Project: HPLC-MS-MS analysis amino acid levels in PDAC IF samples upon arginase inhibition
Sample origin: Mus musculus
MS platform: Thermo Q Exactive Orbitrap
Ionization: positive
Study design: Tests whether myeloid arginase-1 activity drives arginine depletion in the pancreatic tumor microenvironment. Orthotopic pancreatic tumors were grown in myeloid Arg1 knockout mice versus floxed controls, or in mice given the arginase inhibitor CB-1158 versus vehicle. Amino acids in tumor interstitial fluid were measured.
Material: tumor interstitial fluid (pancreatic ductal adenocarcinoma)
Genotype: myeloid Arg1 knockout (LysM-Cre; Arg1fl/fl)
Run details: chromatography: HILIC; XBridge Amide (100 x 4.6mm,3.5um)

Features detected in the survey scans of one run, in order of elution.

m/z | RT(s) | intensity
286.1067 | 731 | 5.1e4
185.1408 | 731 | 4.8e4
101.1073 | 731 | 3.9e4
149.1196 | 731 | 3.7e4
147.1223 | 731 | 3.4e4
84.0807 | 732 | 5.2e5
140.1026 | 732 | 3.6e5
147.1071 | 732 | 1.3e5
186.1332 | 732 | 5.6e4
160.1803 | 732 | 2.9e4
148.1096 | 734 | 1.9e5
140.1284 | 734 | 8.2e4
185.1380 | 734 | 8.0e4
147.1204 | 734 | 6.2e4
157.1308 | 734 | 4.1e4
122.1032 | 734 | 3.9e4
163.1074 | 734 | 3.8e4
130.0902 | 734 | 3.5e4
433.3303 | 734 | 3.0e4
197.1005 | 735 | 3.5e5
213.0744 | 735 | 3.3e5
207.1087 | 735 | 3.2e5
223.0827 | 735 | 2.7e5
175.1267 | 735 | 2.3e5
185.1356 | 735 | 2.2e5
175.1124 | 735 | 2.0e5
147.1174 | 735 | 1.5e5
185.1198 | 735 | 1.5e5
207.0503 | 735 | 1.4e5
187.1308 | 735 | 1.1e5
199.0907 | 735 | 4.9e4
148.1182 | 735 | 4.3e4
175.1333 | 735 | 4.2e4
138.1155 | 735 | 3.8e4
177.1089 | 735 | 3.3e4
74.0231 | 735 | 3.0e4
144.1379 | 735 | 2.8e4
225.0808 | 735 | 2.7e4
157.1076 | 735 | 2.7e4
130.0971 | 737 | 1.3e5
211.2729 | 737 | 1.2e5
245.0647 | 737 | 5.0e4
262.0503 | 737 | 3.7e4
223.0241 | 737 | 3.5e4
260.0574 | 737 | 2.7e4
70.0651 | 738 | 2.8e5
369.2486 | 740 | 3.3e5
140.1032 | 740 | 3.1e5
90.0945 | 740 | 1.3e5
245.0805 | 740 | 8.4e4
138.1154 | 740 | 3.1e4
89.0912 | 740 | 2.9e4
375.0970 | 740 | 2.8e4
74.0600 | 741 | 8.6e5
140.1658 | 741 | 4.2e4
122.0890 | 749 | 6.4e4
209.1281 | 749 | 4.3e4
175.1270 | 750 | 8.9e4
122.0821 | 752 | 6.3e5
206.0770 | 752 | 4.0e4
325.1599 | 755 | 9.3e4
140.1028 | 756 | 1.1e5
218.9428 | 756 | 3.5e4
193.1545 | 764 | 5.6e4
251.1994 | 770 | 2.8e4
74.0600 | 771 | 8.3e5
176.1473 | 771 | 6.4e4
81.0447 | 773 | 8.1e5
142.9479 | 773 | 6.1e4
175.1439 | 779 | 8.3e5
123.0551 | 779 | 7.1e5
122.0890 | 779 | 3.0e4
140.1034 | 785 | 5.6e4
140.1026 | 790 | 6.7e4
298.1867 | 791 | 9.5e4
159.1489 | 791 | 5.8e4
146.1590 | 791 | 4.5e4
119.1179 | 793 | 3.0e4
123.0552 | 801 | 7.0e5
206.1516 | 801 | 1.9e5
210.1961 | 801 | 3.7e4
117.1134 | 802 | 1.4e5
155.0870 | 802 | 6.3e4
153.0900 | 807 | 1.9e5
146.1602 | 807 | 3.7e4
123.0552 | 822 | 6.5e5
74.0600 | 824 | 8.3e5
146.1588 | 825 | 4.3e4
132.0769 | 834 | 3.3e4
147.1707 | 841 | 2.9e4
129.1385 | 842 | 6.9e5
123.0552 | 842 | 6.3e5
146.1591 | 844 | 6.1e4
347.3342 | 845 | 6.5e4
318.2996 | 847 | 6.5e4
372.3464 | 847 | 4.9e4
81.0447 | 848 | 8.7e5
74.0600 | 848 | 8.6e5
488.3573 | 848 | 3.6e4
346.3308 | 850 | 2.9e5
344.3155 | 850 | 2.8e4
444.3310 | 854 | 4.3e4
123.0552 | 856 | 6.4e5
123.0552 | 862 | 6.5e5
146.1592 | 876 | 5.5e4
147.1707 | 877 | 3.1e4
